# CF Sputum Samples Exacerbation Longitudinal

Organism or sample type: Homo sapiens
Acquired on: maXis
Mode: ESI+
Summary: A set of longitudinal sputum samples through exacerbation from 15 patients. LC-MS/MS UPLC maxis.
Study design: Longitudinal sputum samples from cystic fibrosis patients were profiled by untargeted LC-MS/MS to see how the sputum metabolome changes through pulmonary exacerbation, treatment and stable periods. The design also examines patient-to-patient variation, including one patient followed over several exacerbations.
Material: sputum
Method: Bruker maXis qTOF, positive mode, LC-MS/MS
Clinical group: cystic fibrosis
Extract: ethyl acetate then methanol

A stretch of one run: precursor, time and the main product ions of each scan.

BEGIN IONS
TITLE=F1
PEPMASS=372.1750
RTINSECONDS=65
127.088 492
152.061 500
155.078 454
180.950 833
198.966 545
200.089 530
209.135 492
232.105 454
240.062 507
245.064 507
250.944 545
266.923 613
280.114 515
297.702 484
299.924 575
302.944 507
304.134 620
309.086 553
311.881 477
321.378 553
330.392 462
330.886 469
333.398 598
333.911 545
336.100 500
338.880 620
340.386 484
348.378 538
354.888 999
355.029 469
END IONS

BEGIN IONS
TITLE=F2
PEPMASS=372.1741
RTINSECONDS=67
152.059 362
180.951 391
249.119 327
250.957 374
266.955 327
270.773 380
273.890 362
278.032 327
281.070 397
285.791 327
290.875 350
292.975 397
295.023 409
295.129 333
297.901 327
302.117 444
305.896 461
306.380 368
307.032 345
308.946 362
309.919 502
312.320 333
312.936 362
315.911 339
318.172 345
319.889 345
323.898 333
331.377 777
332.891 403
337.151 427
340.353 438
346.379 345
353.886 397
354.885 999
355.900 409
370.662 473
END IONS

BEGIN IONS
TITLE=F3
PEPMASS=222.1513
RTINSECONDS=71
97.967 207
101.952 250
107.087 181
109.946 198
112.089 220
116.933 487
118.922 202
119.016 241
119.958 181
120.083 198
121.064 211
125.991 271
133.050 220
134.941 999
135.940 224
138.018 194
142.986 362
150.913 207
152.953 465
153.930 258
154.959 228
162.937 198
163.909 289
168.125 220
170.966 947
172.951 207
176.926 198
176.977 198
180.948 224
188.976 250
193.187 190
193.988 375
200.948 202
208.954 297
209.939 276
212.923 245
END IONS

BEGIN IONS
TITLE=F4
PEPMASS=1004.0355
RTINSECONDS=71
135.009 330
207.003 63
396.453 230
649.203 235
666.877 113
735.136 348
772.155 384
809.691 181
818.641 95
832.221 90
856.346 108
867.957 267
869.699 140
922.882 190
940.957 77
944.007 999
944.146 118
944.446 99
945.015 348
945.535 176
950.811 72
END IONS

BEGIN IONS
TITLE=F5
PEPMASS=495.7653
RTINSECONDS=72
117.054 453
122.061 571
127.087 856
155.084 487
196.111 437
224.137 579
252.134 411
253.140 386
308.023 554
320.972 437
323.168 462
333.911 386
339.227 437
347.183 646
354.834 479
355.824 562
376.949 428
377.320 386
378.655 420
388.823 479
394.807 386
394.854 504
398.866 437
402.859 512
404.258 403
408.057 369
410.053 604
418.735 470
418.865 512
419.234 999
425.876 437
426.833 596
448.870 386
451.500 479
453.325 462
461.749 588
END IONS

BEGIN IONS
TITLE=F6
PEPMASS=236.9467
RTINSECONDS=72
84.958 259
98.063 303
103.054 245
118.924 293
121.039 269
121.066 999
122.973 259
124.040 312
129.023 269
131.052 288
133.050 255
134.942 480
138.053 336
144.001 255
146.062 250
148.077 744
149.063 264
150.969 293
160.039 274
167.920 307
168.923 456
170.928 288
173.935 408
174.946 346
182.918 528
182.943 274
183.915 739
198.920 403
200.930 778
216.932 269
218.936 428
222.938 312
231.942 288
234.939 552
235.114 283
236.948 658
END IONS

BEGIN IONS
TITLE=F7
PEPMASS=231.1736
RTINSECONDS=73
95.088 305
97.965 266
116.936 694
119.960 261
126.969 290
128.986 251
132.099 280
132.931 246
134.944 236
140.919 335
140.961 350
142.871 231
143.965 305
143.998 221
144.992 325
146.910 226
158.913 310
158.930 492
162.016 217
162.937 246
167.913 335
169.915 221
175.117 290
178.927 217
182.983 285
186.976 300
191.942 320
192.972 236
194.911 999
196.019 315
196.949 246
200.948 290
205.936 251
213.056 256
213.923 231
214.883 285
END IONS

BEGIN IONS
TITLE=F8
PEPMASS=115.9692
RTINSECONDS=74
88.951 947
110.981 999
END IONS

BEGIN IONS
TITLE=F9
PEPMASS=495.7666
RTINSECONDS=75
126.054 202
127.091 267
127.996 195
155.084 999
201.092 183
250.018 210
252.141 393
336.885 172
343.942 225
356.850 198
358.363 252
363.376 301
365.823 255
369.823 202
374.916 210
378.911 179
384.854 214
393.898 221
396.854 187
415.926 290
417.827 175
418.344 229
418.730 416
419.232 473
424.829 225
428.368 195
428.475 233
434.354 225
434.864 217
437.262 172
446.848 172
449.891 263
467.261 221
471.158 179
473.849 198
492.758 179
END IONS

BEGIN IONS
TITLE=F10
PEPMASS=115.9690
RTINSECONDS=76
50.555 403
101.982 999
END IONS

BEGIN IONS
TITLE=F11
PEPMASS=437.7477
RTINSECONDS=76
127.089 999
129.102 285
148.090 238
155.083 547
173.014 290
195.114 309
207.114 262
212.079 300
218.062 257
262.935 238
263.881 262
269.919 252
273.887 252
279.894 366
305.872 243
320.868 252
320.893 309
323.866 243
325.875 300
328.034 281
330.052 333
337.839 366
341.882 342
348.947 276
356.365 319
361.932 357
372.865 300
384.865 271
387.399 290
393.815 352
395.325 271
397.885 342
407.333 276
418.862 347
426.167 328
426.813 295
END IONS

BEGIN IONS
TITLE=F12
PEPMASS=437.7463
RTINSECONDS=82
127.089 999
152.058 405
195.118 364
204.089 411
206.988 311
212.105 323
282.059 405
305.885 317
306.917 359
312.179 317
323.880 699
327.885 388
330.855 505
330.923 317
332.863 353
336.888 335
346.034 382
350.875 370
352.869 394
352.943 417
355.708 423
359.827 359
368.111 370
368.875 359
375.864 400
378.855 770
380.223 388
384.881 400
390.858 364
395.364 382
397.143 370
405.836 317
406.880 323
418.723 400
419.852 441
427.335 364
END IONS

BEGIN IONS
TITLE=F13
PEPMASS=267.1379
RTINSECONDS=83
95.090 323
103.056 305
104.059 353
110.071 280
110.990 299
112.087 390
113.067 299
116.932 335
117.063 256
120.082 999
122.088 378
137.084 323
144.082 347
153.962 408
163.044 268
180.956 292
182.090 262
185.902 341
188.910 402
195.911 274
196.991 426
197.014 323
199.928 292
210.921 353
212.882 280
212.920 360
218.941 305
218.968 280
219.923 286
225.094 323
230.102 292
235.929 317
236.957 274
237.893 280
240.867 463
257.315 372
END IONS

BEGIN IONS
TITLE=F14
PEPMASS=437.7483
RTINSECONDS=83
127.089 999
129.093 359
149.068 387
155.083 730
203.107 314
245.139 326
252.139 309
280.937 331
290.898 348
294.903 320
297.895 298
302.868 410
318.879 427
319.362 354
320.957 365
326.871 337
329.326 348
330.928 342
332.860 309
335.899 292
348.393 292
353.403 354
357.862 399
359.249 438
360.869 337
363.224 303
366.189 348
366.882 354
376.362 342
377.282 359
380.897 376
381.896 309
382.834 354
392.877 331
394.716 410
405.404 286
END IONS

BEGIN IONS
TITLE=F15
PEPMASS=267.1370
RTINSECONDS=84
97.992 606
112.049 456
115.086 456
116.937 433
117.070 519
120.084 810
129.104 433
131.052 535
132.054 496
134.940 999
136.935 496
144.080 480
147.065 472
166.087 425
180.946 464
181.098 480
183.913 472
185.937 440
192.914 637
194.902 456
200.927 645
203.914 865
218.897 472
218.935 433
221.929 472
230.933 456
231.939 527
232.925 472
232.949 472
233.919 480
236.948 881
237.963 425
238.916 488
241.906 448
242.919 519
248.945 991
END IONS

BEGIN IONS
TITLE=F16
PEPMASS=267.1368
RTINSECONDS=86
97.992 203
103.056 214
110.103 225
116.932 357
117.076 263
120.083 999
122.064 207
131.088 270
134.943 541
136.935 252
144.932 210
146.985 259
152.955 278
167.097 229
174.898 199
189.077 203
191.923 192
193.013 233
194.916 225
200.154 199
200.947 398
210.890 210
212.914 285
216.958 285
218.947 278
220.960 244
221.917 255
223.934 184
230.934 244
231.106 192
238.901 237
238.925 184
238.964 203
241.727 188
253.926 214
254.967 192
END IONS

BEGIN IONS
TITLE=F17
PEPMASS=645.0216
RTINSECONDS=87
186.081 467
205.097 714
380.878 480
484.856 765
486.821 233
492.361 804
501.379 156
503.838 856
513.087 999
517.745 674
519.848 506
523.854 415
525.750 493
526.741 662
532.521 506
537.405 714
539.816 402
541.802 726
543.299 752
554.780 662
555.155 921
555.769 350
561.758 869
563.760 389
568.362 298
578.260 934
587.784 480
596.161 700
622.030 376
640.178 208
640.737 363
641.468 143
END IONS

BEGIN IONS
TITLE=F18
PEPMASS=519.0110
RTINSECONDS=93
126.056 642
241.133 508
309.205 401
323.079 464
337.276 419
353.127 428
357.870 419
366.856 535
370.896 446
388.823 419
389.926 419
394.384 464
395.404 508
396.798 518
405.448 571
406.996 562
407.838 419
424.005 678
426.844 482
440.848 482
446.844 410
450.283 598
451.505 633
454.801 544
456.819 446
463.800 490
470.714 616
472.871 616
479.197 410
480.160 437
483.822 571
489.494 508
498.512 651
498.958 437
498.998 553
507.503 999
END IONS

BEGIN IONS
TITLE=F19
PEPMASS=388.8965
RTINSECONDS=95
149.023 999
197.940 400
229.125 268
233.946 263
244.081 263
266.880 295
269.929 268
272.907 322
276.897 272
289.938 268
290.906 531
291.869 259
292.899 300
294.948 254
299.920 568
300.901 272
301.370 254
302.107 268
306.885 327
308.907 268
313.352 354
321.880 263
322.380 277
323.920 268
327.889 263
338.033 295
339.278 272
342.946 309
346.912 291
361.247 268
362.091 309
362.326 291
370.879 418
380.028 295
382.184 304
383.200 300
END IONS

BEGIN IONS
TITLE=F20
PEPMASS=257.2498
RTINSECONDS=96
85.051 367
101.948 442
113.001 374
133.982 435
142.988 462
156.962 360
158.931 999
160.989 476
163.960 394
165.909 469
168.923 380
172.904 360
172.967 421
176.928 394
176.979 408
182.921 387
191.920 442
192.209 353
194.915 394
195.911 374
198.924 387
200.948 428
203.941 374
206.937 496
208.934 347
212.920 666
215.951 360
216.928 843
218.934 347
219.938 367
230.935 476
232.955 360
234.940 843
236.947 734
248.943 686
254.961 374
END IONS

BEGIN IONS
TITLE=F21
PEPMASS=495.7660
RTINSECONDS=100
127.088 839
155.080 999
173.100 144
224.140 134
252.140 160
253.137 142
288.932 165
291.941 189
323.179 170
370.193 270
376.351 155
376.884 144
380.887 202
386.761 165
390.850 163
400.844 197
403.986 186
405.889 139
410.214 163
414.344 168
414.883 152
418.725 420
418.787 152
419.215 184
419.733 173
420.202 142
428.838 197
429.481 136
430.889 150
434.847 181
439.032 189
452.685 176
453.957 220
465.997 150
467.247 207
495.760 307
END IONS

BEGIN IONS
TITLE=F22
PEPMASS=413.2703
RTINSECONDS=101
124.999 224
147.123 263
170.141 215
184.078 207
213.946 233
215.889 250
228.126 211
253.916 340
264.043 228
281.191 276
293.908 263
294.972 215
299.356 336
299.897 276
300.901 207
302.134 211
305.075 228
308.925 207
310.925 241
316.854 792
319.366 271
322.893 254
323.218 245
327.879 293
329.864 220
333.827 263
334.863 245
338.907 267
339.128 254
356.858 215
366.276 245
370.885 999
387.035 250
387.917 280
397.818 211
411.219 241
END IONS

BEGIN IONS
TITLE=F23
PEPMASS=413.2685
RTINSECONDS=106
109.102 720
189.085 381
191.179 381
194.113 327
218.068 369
230.930 406
235.092 339
252.868 793
261.881 436
267.114 357
274.897 400
290.328 406
294.961 472
301.927 436
302.872 357
304.342 375
310.920 333
312.883 424
316.858 545
317.863 357
320.198 418
321.864 418
323.225 672
326.914 388
332.850 357
334.866 520
336.853 539
350.900 708
352.880 999
358.857 339
360.888 351
364.853 381
368.886 424
370.887 648
372.887 726
374.860 430
END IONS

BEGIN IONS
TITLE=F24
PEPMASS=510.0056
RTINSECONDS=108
160.994 325
180.023 355
312.911 319
314.861 277
321.150 343
324.178 391
354.871 277
361.807 319
369.368 355
369.846 349
372.166 289
376.853 373
380.326 295
388.900 999
395.487 379
396.834 385
404.735 488
407.787 433
413.292 313
417.852 463
421.819 283
436.368 488
440.426 367
444.890 295
446.861 379
447.450 373
453.329 367
471.154 373
471.660 325
478.740 313
480.466 355
481.701 355
485.763 415
490.441 451
507.258 373
507.745 391
END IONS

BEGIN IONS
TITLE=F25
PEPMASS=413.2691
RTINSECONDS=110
225.871 429
230.936 450
241.108 436
281.832 471
287.952 422
288.902 528
290.909 408
291.353 556
292.905 999
296.937 520
302.083 429
302.148 408
309.909 408
311.838 415
316.852 732
317.864 436
322.907 598
323.877 408
330.349 443
331.678 450
332.877 760
334.861 626
336.859 450
336.903 450
349.921 485
350.881 795
351.375 506
352.870 915
354.876 422
355.333 415
355.852 422
358.878 450
369.896 422
370.886 908
392.863 506
406.916 471
END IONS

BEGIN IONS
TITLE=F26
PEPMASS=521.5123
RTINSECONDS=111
161.088 337
168.980 370
248.089 467
277.187 428
366.981 337
373.314 396
393.144 357
397.897 337
398.409 331
407.904 474
408.704 441
411.162 357
424.829 500
427.331 454
432.141 383
432.853 324
433.466 383
436.879 402
442.483 396
442.510 525
447.879 370
451.495 694
452.000 383
452.855 337
455.323 460
464.821 370
465.843 376
472.832 357
474.798 363
480.470 363
483.485 363
484.816 396
498.489 331
501.812 376
507.505 999
509.999 344
END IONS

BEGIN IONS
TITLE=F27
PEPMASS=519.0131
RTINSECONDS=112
269.021 370
294.910 482
326.069 551
370.827 370
384.842 491
386.229 379
395.487 560
401.877 439
402.851 586
406.346 594
407.811 413
419.505 500
420.868 577
424.144 568
429.873 456
431.976 465
432.328 663
432.493 439
433.490 586
435.042 534
436.172 474
442.482 448
442.512 534
446.856 517
451.507 551
452.008 422
456.823 379
459.345 637
469.316 379
475.818 465
480.492 456
481.195 396
490.014 431
498.505 999
507.490 586
508.244 396
END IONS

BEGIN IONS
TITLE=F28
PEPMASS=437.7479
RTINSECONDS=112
127.088 760
129.099 391
155.083 999
186.123 478
212.000 456
277.101 434
283.172 384
284.185 384
298.892 485
305.864 391
307.925 391
308.901 405
309.870 427
321.096 673
321.842 413
322.843 492
326.864 485
330.906 405
331.232 485
331.892 398
336.887 434
342.140 463
345.894 427
349.378 478
350.823 420
360.713 731
361.205 434
375.864 478
381.383 405
382.410 485
384.085 398
392.453 427
392.860 434
395.657 463
409.304 405
410.860 413
END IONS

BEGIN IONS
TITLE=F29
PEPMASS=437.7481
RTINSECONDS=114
127.088 999
128.091 263
147.084 263
155.084 755
168.042 228
195.113 409
224.145 248
245.133 248
312.179 279
318.847 201
323.877 244
324.917 240
332.915 232
335.225 205
336.888 205
337.389 232
338.887 322
339.905 260
341.047 208
341.238 216
344.400 248
345.905 212
356.854 263
360.706 594
361.211 216
364.804 263
364.903 256
366.349 330
368.888 205
369.058 216
374.839 236
378.392 271
380.823 240
392.875 236
409.743 287
416.843 212
END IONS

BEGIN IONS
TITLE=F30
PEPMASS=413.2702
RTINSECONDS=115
114.928 312
116.964 307
180.900 368
245.880 368
249.075 385
266.955 329
270.890 452
284.921 352
289.907 363
301.961 324
303.173 335
310.918 670
313.204 307
314.860 368
316.854 508
316.913 318
320.875 335
320.917 340
320.929 380
329.344 469
331.236 312
332.864 553
341.246 329
342.251 374
344.854 318
344.888 312
352.874 430
353.186 363
353.872 385
360.264 396
364.245 324
370.887 999
372.166 452
379.194 329
388.887 419
403.394 357
END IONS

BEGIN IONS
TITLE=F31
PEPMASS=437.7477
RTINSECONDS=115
127.086 518
155.080 999
156.087 347
158.978 297
216.964 351
242.253 292
244.132 306
244.921 270
301.205 261
301.858 274
312.182 360
313.693 310
320.369 257
323.877 279
327.890 252
336.885 274
338.904 266
339.348 396
339.725 292
345.823 274
350.301 306
358.887 297
360.712 257
370.854 257
372.234 257
376.863 369
377.715 292
378.849 301
379.868 333
380.227 338
382.853 257
389.879 283
391.437 306
409.836 274
410.884 301
418.882 306
END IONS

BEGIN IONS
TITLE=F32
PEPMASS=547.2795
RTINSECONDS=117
101.071 600
155.085 298
167.104 281
173.133 965
195.084 556
201.138 309
223.075 365
240.093 314
241.089 999
242.083 286
253.118 286
294.917 309
329.150 286
330.124 331
330.193 314
334.354 382
347.164 359
351.240 370
352.166 298
359.966 314
385.455 432
390.858 320
396.834 477
399.837 298
400.138 337
423.210 331
430.864 298
440.121 331
451.868 342
456.849 292
464.799 337
467.808 303
486.843 370
492.798 326
515.244 382
521.265 286
END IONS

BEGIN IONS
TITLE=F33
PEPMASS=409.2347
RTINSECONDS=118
107.087 270
126.058 525
127.088 308
128.079 260
147.077 303
167.122 294
244.134 265
263.868 308
276.900 270
280.947 327
284.877 256
290.915 298
293.865 289
294.972 260
304.898 256
306.896 284
312.025 289
316.851 270
316.877 284
319.362 275
323.224 327
323.361 265
327.886 327
329.908 322
334.893 279
338.904 336
339.887 303
345.842 355
350.838 312
352.882 417
358.280 284
363.892 298
370.887 999
385.225 374
388.191 270
388.902 511
END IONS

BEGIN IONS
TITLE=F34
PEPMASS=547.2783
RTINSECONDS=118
133.968 473
155.083 518
173.127 999
184.954 437
195.075 473
201.123 455
203.101 473
214.162 464
241.085 419
312.127 437
314.879 553
347.157 437
370.815 526
370.896 553
371.797 562
374.920 473
393.108 526
394.834 446
401.829 660
406.867 464
408.829 660
408.970 437
409.719 437
413.846 490
414.656 535
425.744 437
433.359 437
434.789 518
445.003 482
447.340 508
456.330 464
464.319 446
475.315 437
484.785 535
488.821 482
510.287 562
END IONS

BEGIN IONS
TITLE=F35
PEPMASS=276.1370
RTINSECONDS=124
115.055 311
116.935 642
132.084 859
134.943 999
142.066 482
143.064 367
152.955 457
158.929 311
159.094 999
162.937 512
164.925 306
170.063 562
170.967 457
173.132 331
176.940 477
180.949 301
191.939 321
198.921 512
201.923 578
202.900 296
213.083 291
218.898 306
220.972 387
222.991 311
223.104 301
224.921 306
226.961 321
233.105 326
236.950 387
242.941 301
247.920 291
248.940 316
250.018 306
260.915 301
261.913 367
266.957 316
END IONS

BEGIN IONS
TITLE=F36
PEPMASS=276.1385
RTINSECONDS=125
130.065 287
132.082 382
133.085 254
134.944 999
143.072 181
144.081 458
152.954 376
152.998 179
156.960 190
158.091 181
159.091 682
160.097 206
176.899 173
186.929 187
192.955 184
194.910 230
195.908 206
199.082 195
200.957 179
200.985 173
204.909 181
212.920 249
215.933 192
216.947 322
224.942 179
230.931 222
232.933 208
234.957 219
235.917 217
239.936 176
248.908 200
248.936 241
259.966 238
262.116 192
263.083 184
263.907 217
END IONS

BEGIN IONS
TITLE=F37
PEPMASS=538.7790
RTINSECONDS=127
127.088 526
130.056 421
363.338 438
388.893 482
392.875 447
394.230 447
400.354 482
403.846 596
406.880 605
412.851 473
415.999 447
417.840 543
428.855 438
430.323 605
436.239 473
442.500 648
446.869 456
447.362 447
451.484 806
452.313 999
452.846 430
461.732 552
466.883 482
471.314 543
474.842 464
476.187 535
480.483 517
489.476 491
489.860 508
492.762 482
498.497 701
506.240 692
507.504 561
507.521 508
508.786 482
533.826 535
END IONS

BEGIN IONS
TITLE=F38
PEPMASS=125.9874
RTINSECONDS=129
97.957 82
104.952 192
107.060 188
116.932 999
120.943 289
120.995 41
END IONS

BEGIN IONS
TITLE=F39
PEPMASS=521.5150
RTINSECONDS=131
149.026 428
150.969 460
271.914 389
349.869 500
355.397 412
389.824 412
395.487 999
404.862 468
411.340 555
413.980 444
414.830 460
415.844 491
417.856 444
424.473 444
424.800 389
425.839 420
427.849 389
428.871 404
431.376 587
431.864 404
438.849 444
439.783 412
443.003 436
451.487 547
452.004 484
460.502 507
466.440 523
467.868 428
472.807 460
490.001 507
496.015 516
498.498 801
499.492 460
507.511 484
507.523 745
516.229 404
END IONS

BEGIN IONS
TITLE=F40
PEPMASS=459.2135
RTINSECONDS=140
127.088 990
176.971 491
227.105 517
230.136 508
291.903 500
316.959 526
326.860 587
330.389 999
335.870 482
342.902 491
344.873 526
346.827 543
353.142 464
356.422 508
357.862 561
360.876 447
361.849 517
365.359 570
370.873 438
374.831 500
374.889 447
381.914 438
382.686 552
383.445 561
385.862 456
387.168 526
388.905 824
397.917 657
405.828 456
412.915 464
415.853 430
431.703 482
435.204 447
437.328 491
456.728 570
457.232 579
END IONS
